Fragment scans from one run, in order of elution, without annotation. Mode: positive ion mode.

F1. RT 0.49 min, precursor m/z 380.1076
strong (>30%): 203.0529 200.0449
medium (5-30%): 191.0391 155.0288
weak (<5%): 164.0338

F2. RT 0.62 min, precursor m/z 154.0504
strong (>30%): 154.0506 106.0287 78.0353
medium (5-30%): 137.0461 136.0406 112.0377 107.0329 105.0217 95.0348 94.0299

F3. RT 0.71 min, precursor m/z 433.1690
strong (>30%): 433.1680
medium (5-30%): 287.1114 227.1264 165.0905
weak (<5%): 431.1535 320.1501 251.0585 203.0542

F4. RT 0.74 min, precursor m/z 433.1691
strong (>30%): 227.1259
medium (5-30%): 433.1696 228.1290

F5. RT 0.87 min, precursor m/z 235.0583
strong (>30%): 150.0929 148.0758 133.0638 121.0647 118.0645
medium (5-30%): 195.0807 134.0661 122.0692 118.0373 91.0518

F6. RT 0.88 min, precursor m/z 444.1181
strong (>30%): 235.0578 197.0647 188.0602 173.0574
medium (5-30%): 225.0437 207.0346 179.0554 151.0752 150.0680 149.0605

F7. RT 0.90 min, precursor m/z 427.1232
strong (>30%): 215.0545
medium (5-30%): 235.0571 216.0571 173.0570
weak (<5%): 233.0650 194.0514

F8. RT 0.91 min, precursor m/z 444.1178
strong (>30%): 235.0585 197.0635 188.0608 173.0567
medium (5-30%): 225.0439 210.0551 207.0336 179.0557 151.0746 149.0592

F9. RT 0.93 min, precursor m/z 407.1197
strong (>30%): 215.0539 193.0729
medium (5-30%): 216.0571 194.0753
weak (<5%): 405.1762 233.0650 227.1210

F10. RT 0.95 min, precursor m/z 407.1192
strong (>30%): 215.0547 193.0722
medium (5-30%): 405.1764 233.0586 227.1237 225.1100 216.0562
weak (<5%): 194.0773 176.0553

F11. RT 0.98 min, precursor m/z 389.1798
strong (>30%): 389.1796 387.1642
medium (5-30%): 227.1243 203.0524 121.0653
weak (<5%): 369.1464 230.1346

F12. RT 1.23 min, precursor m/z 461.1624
strong (>30%): 281.0997 203.0528
medium (5-30%): 282.1025 204.0565 181.0846
weak (<5%): 224.0970

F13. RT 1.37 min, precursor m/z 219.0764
strong (>30%): 146.0614 132.0451
medium (5-30%): 174.0545 160.0395 147.0681 129.0487 128.0484
weak (<5%): 130.0653

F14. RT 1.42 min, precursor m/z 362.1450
strong (>30%): 165.0545 137.0593
medium (5-30%): 166.0575 138.0654
weak (<5%): 167.0667 109.0629

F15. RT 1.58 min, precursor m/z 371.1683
strong (>30%): 371.1678
medium (5-30%): 353.1566 203.0531 181.0836
weak (<5%): 105.0344

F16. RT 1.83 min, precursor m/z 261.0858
strong (>30%): 198.0925 188.0722 170.0609
medium (5-30%): 197.1113 183.0674 171.0632 158.0604 143.0684 142.0650
weak (<5%): 145.0713

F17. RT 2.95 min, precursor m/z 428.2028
strong (>30%): 296.1611
medium (5-30%): 428.2044 426.1819 425.1750 353.1564 297.1624 209.1181 203.0524 165.0893
weak (<5%): 140.0602

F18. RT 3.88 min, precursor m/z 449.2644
strong (>30%): 449.2661 281.1501
medium (5-30%): 282.1530 275.0789
weak (<5%): 155.1122 151.1095 147.0926 127.0812 109.1031

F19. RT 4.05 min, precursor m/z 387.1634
strong (>30%): 387.1629
medium (5-30%): 385.1862 369.1567
weak (<5%): 297.1313 225.1107 207.0707 133.0656

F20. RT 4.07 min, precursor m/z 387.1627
strong (>30%): 387.1635
medium (5-30%): 385.1853 369.1536 205.1326
weak (<5%): 385.1487 297.1269 161.0619 151.1140

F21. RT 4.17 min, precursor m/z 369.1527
strong (>30%): 369.1530
medium (5-30%): 351.1436 309.1608 91.0553
weak (<5%): 279.1522 259.0844 237.1399 109.0274

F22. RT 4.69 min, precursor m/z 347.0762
strong (>30%): 333.1361 332.1313 305.1423 304.1340 290.1234 196.0721 165.0572 138.0673 123.0051 95.0129

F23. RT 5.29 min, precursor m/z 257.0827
strong (>30%): 149.0245 135.0454
medium (5-30%): 257.0798 184.0889 150.0303 121.0290

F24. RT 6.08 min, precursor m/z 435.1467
strong (>30%): 283.0965 179.0335
medium (5-30%): 331.0822 284.0954 209.0466 197.0450 180.0350 123.0454
weak (<5%): 313.0750 163.0411

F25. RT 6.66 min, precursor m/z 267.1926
strong (>30%): 254.0583 226.0628 167.0342 131.0494
medium (5-30%): 227.0685 226.0279 165.0685 103.0546

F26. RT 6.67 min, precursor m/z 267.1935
strong (>30%): 254.0571 226.0623 167.0335
medium (5-30%): 255.0619 227.0662 131.0471 124.0104 103.0537
weak (<5%): 197.0580 137.0594

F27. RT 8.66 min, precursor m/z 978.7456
strong (>30%): 575.5042 306.2793
medium (5-30%): 576.5037 307.2827
weak (<5%): 577.5089 308.2919 282.2785

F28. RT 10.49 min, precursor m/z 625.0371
strong (>30%): 622.0291
medium (5-30%): 623.0320 540.0062
weak (<5%): 558.0168 477.9899

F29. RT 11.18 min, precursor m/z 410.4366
strong (>30%): 410.4366
medium (5-30%): 340.3563
weak (<5%): 341.3619

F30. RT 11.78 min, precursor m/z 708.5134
strong (>30%): 664.4575 663.4541 608.3968 607.3922 552.3348 551.3305 495.2648
medium (5-30%): 609.3975 496.2726 439.2060

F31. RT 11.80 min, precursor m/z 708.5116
strong (>30%): 664.4594 663.4566 608.3936 607.3921 552.3315 551.3301 495.2644
medium (5-30%): 665.4614 496.2715 439.2046

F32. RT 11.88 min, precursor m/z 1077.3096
strong (>30%): 1077.3068 307.2620
medium (5-30%): 1007.6453 702.4055 701.3920 504.3222 308.2668 263.2380 245.2257 133.0846

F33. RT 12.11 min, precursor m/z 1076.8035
strong (>30%): 1076.8082 701.3983 307.2627
medium (5-30%): 1007.6520 936.1849 745.4227 504.3307 308.2679 263.2384 245.2292

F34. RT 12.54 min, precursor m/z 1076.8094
strong (>30%): 1076.8087 701.3962 307.2645
medium (5-30%): 1008.6510 1007.6476 745.4224 504.3350 308.2642 263.2355 245.2260

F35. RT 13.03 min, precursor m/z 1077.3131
strong (>30%): 1077.3085 307.2612
medium (5-30%): 745.4113 701.3919 308.2664 263.2388 245.2277
weak (<5%): 796.0477 585.5052 264.2406

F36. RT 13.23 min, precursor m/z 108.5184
strong (>30%): 102.9536 99.9486 97.0119 88.0045 57.9390
medium (5-30%): 101.9492 90.9452

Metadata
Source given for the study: food metagenome
Mass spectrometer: maXis
Preparation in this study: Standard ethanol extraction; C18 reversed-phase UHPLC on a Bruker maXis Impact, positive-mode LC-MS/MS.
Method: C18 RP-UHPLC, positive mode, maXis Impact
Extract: ethanol
Project: GFOP - Food - Plate10 complex condiments
Repository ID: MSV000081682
